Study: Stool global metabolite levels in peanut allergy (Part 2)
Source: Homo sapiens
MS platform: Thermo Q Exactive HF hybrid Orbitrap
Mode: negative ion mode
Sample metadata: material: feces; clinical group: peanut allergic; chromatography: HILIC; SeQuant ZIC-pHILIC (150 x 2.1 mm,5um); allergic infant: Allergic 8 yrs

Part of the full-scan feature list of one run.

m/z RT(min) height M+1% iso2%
303.060 8.64 1.8e6 8 -
152.023 8.64 7.9e5 6 -
173.008 8.64 5.8e5 - -
93.044 8.64 5.5e5 - -
149.045 8.66 1.3e7 2 1
333.095 8.66 3.2e5 15 -
370.135 8.69 6.7e5 - -
187.097 8.71 1.6e6 5 -
307.084 8.71 6.0e5 11 -
214.021 8.71 3.3e5 - -
243.062 8.73 6.2e5 9 7
219.098 8.86 6.9e5 - -
205.071 8.86 5.0e5 7 -
159.066 8.88 2.6e6 - -
209.066 8.93 4.9e5 5 -
174.040 9.00 1.4e6 - -
128.071 9.05 7.4e5 4 -
116.093 9.05 3.9e5 - -
368.120 9.07 9.4e5 14 3
116.048 9.10 3.6e5 7 -
85.028 9.13 9.2e5 1 -
116.093 9.13 5.6e5 5 -
116.071 9.15 4.9e7 5 -
147.029 9.15 3.6e6 3 -
103.039 9.15 3.0e6 2 -
73.028 9.15 1.8e6 2 -
248.059 9.15 4.6e5 - -
122.085 9.15 4.0e5 - -
222.041 9.18 1.1e6 9 -
116.048 9.18 6.1e5 4 -
227.023 9.18 4.6e5 7 3
216.088 9.20 4.4e6 5 1
105.018 9.20 4.2e6 2 -
370.135 9.20 4.8e5 17 -
149.045 9.23 8.0e6 3 1
155.001 9.26 1.0e7 2 3
376.092 9.26 9.2e5 11 4
259.130 9.35 2.7e6 7 -
165.040 9.35 2.2e6 - -
159.066 9.37 1.1e7 5 -
307.084 9.37 9.1e5 9 -
87.008 9.37 3.8e5 - -
251.077 9.40 5.3e5 8 -
114.055 9.43 1.4e7 3 -
179.056 9.43 5.8e6 3 1
170.996 9.51 6.4e5 - -
190.072 9.51 4.8e5 6 -
187.108 9.51 3.7e5 8 -
303.120 9.54 3.3e6 8 1
205.083 9.54 1.5e6 6 -
366.115 9.54 9.5e5 10 -
202.048 9.54 8.4e5 8 -
243.124 9.54 7.5e5 8 -
213.088 9.54 5.1e5 8 21
175.024 9.54 4.2e5 - -
180.066 9.57 3.4e7 10 -
484.194 9.57 7.1e5 20 4
175.072 9.57 5.4e5 3 7
330.119 9.57 4.1e5 18 -
250.093 9.60 1.0e6 6 -
401.156 9.60 8.4e5 19 -
190.093 9.60 7.9e5 - -
220.082 9.60 5.8e5 8 -
175.061 9.62 1.0e7 5 -
290.088 9.62 1.2e6 9 -
202.072 9.65 3.5e6 5 -
135.029 9.65 2.8e6 3 -
245.114 9.65 2.6e6 - -
173.082 9.69 3.4e5 - -
335.079 9.73 5.1e5 11 -
176.997 9.73 3.9e5 - -
167.020 9.75 6.0e6 3 -
355.088 9.75 1.0e6 12 -
159.029 9.77 3.3e6 3 -
85.028 9.77 4.5e5 - -
177.040 9.80 4.0e7 6 1
398.131 9.80 9.0e6 10 1
147.029 9.80 4.5e5 6 -
129.019 9.80 3.7e5 - -
119.034 9.83 9.5e5 - -
176.998 9.83 3.8e5 - -
283.079 9.85 3.8e6 - -
100.039 9.85 6.0e5 - -
101.023 9.91 1.1e6 2 -
165.040 9.93 8.3e6 3 1
191.056 9.93 7.8e6 4 1
113.023 9.93 1.8e6 2 -
412.146 9.93 1.2e6 14 2
386.130 9.93 5.0e5 14 -
71.013 9.95 1.8e6 - -
135.029 9.95 9.9e5 - -
220.119 9.95 3.4e5 11 -
160.061 9.99 2.8e6 3 -
188.056 9.99 1.5e6 4 -
164.038 10.04 2.4e6 - -
242.052 10.04 7.9e5 4 -
145.061 10.04 5.2e5 - -
253.093 10.04 4.4e5 12 -
172.061 10.06 4.9e6 4 -
173.093 10.06 4.5e5 - -
256.059 10.09 6.4e6 6 29
215.033 10.14 1.3e7 5 33
179.056 10.14 3.7e6 4 1
138.019 10.17 5.0e6 4 -
218.103 10.17 3.5e5 9 -
185.022 10.21 5.4e6 3 31
96.969 10.24 9.2e6 0 36
129.019 10.24 3.7e5 6 -
235.046 10.25 1.6e7 8 1
202.072 10.28 5.0e6 4 -
197.808 10.28 1.4e6 - -
195.811 10.28 9.4e5 - -
199.805 10.28 6.0e5 - -
231.098 10.28 3.5e5 9 -
230.067 10.30 9.2e5 8 -
157.036 10.35 4.5e5 - -
245.114 10.39 3.2e6 7 1
245.043 10.39 1.4e6 - -
84.008 10.39 8.3e5 - -
308.099 10.48 6.6e6 8 1
175.072 10.50 1.0e6 3 -
100.985 10.53 7.9e5 - -
144.975 10.53 3.4e5 - -
272.062 10.55 3.9e5 6 -
209.066 10.57 4.2e5 - -
165.040 10.76 2.4e7 4 1
237.061 10.76 1.2e6 5 -
188.056 10.76 1.2e6 5 -
345.104 10.76 5.4e5 12 -
353.089 10.76 3.2e5 13 -
215.032 10.79 3.1e6 4 22
141.016 10.79 3.7e5 - -
216.051 10.79 3.7e5 15 -
231.098 10.84 5.3e6 6 1
242.052 10.84 4.7e6 4 1
87.008 10.84 5.1e5 - -
284.125 10.84 4.1e5 11 -
367.105 10.86 2.1e6 11 -
206.067 10.86 3.9e5 - -
298.114 10.89 1.7e7 8 1
118.050 10.91 2.5e7 2 -
71.013 10.91 2.9e6 - -
195.051 10.94 3.7e6 4 1
258.062 10.94 8.9e5 9 -
366.109 10.94 4.2e5 - -
202.072 10.94 4.0e5 9 -
154.061 10.96 2.2e7 5 -
334.126 10.96 4.6e6 8 1
177.040 10.98 4.0e6 4 -
163.073 10.98 1.3e6 - -
191.056 10.98 3.2e5 - -
189.062 11.03 3.6e5 - -
176.056 11.06 8.2e5 7 -
165.019 11.11 4.8e6 5 -
131.045 11.11 3.6e5 - -
175.061 11.13 5.2e5 - -
202.083 11.13 4.8e5 - -
130.061 11.15 5.1e5 - -
311.109 11.15 4.8e5 14 -
310.126 11.15 3.9e5 14 -
88.025 11.15 3.9e5 - -
245.012 11.17 9.0e6 6 3
122.002 11.17 1.9e6 - -
141.016 11.17 3.9e5 - -
175.024 11.17 3.9e5 - -
187.061 11.17 3.9e5 - -
88.039 11.19 2.8e7 2 -
273.008 11.19 1.4e6 8 -
373.099 11.19 3.9e5 12 -
268.104 11.22 1.1e6 9 -
193.083 11.22 6.2e5 4 -
88.024 11.22 3.9e5 - -
193.035 11.25 6.3e7 6 1
143.034 11.25 2.9e6 4 -
85.028 11.25 3.8e5 - -
88.054 11.25 3.8e5 - -
359.120 11.27 8.7e6 8 1
113.023 11.27 8.2e6 2 -
71.013 11.27 4.6e6 2 -
119.034 11.27 3.5e6 2 -
87.008 11.27 5.5e5 - -
179.056 11.30 2.4e7 5 1
89.023 11.30 1.3e7 2 -
275.023 11.30 7.4e6 6 3
101.023 11.30 4.8e6 2 -
225.061 11.30 4.1e5 - -
137.007 11.32 1.5e6 - -
381.085 11.32 7.1e5 14 -
149.045 11.32 6.7e5 - -
193.084 11.32 4.6e5 - -
161.045 11.37 1.0e7 4 1
118.050 11.37 4.9e5 - -
124.006 11.39 2.2e7 1 2
304.071 11.39 3.6e6 6 4
192.987 11.39 5.9e5 - -
188.056 11.42 2.6e7 5 -
325.125 11.42 6.5e5 13 -
195.050 11.43 3.2e6 - -
436.113 11.43 3.6e5 - -
161.056 11.48 3.4e5 10 -
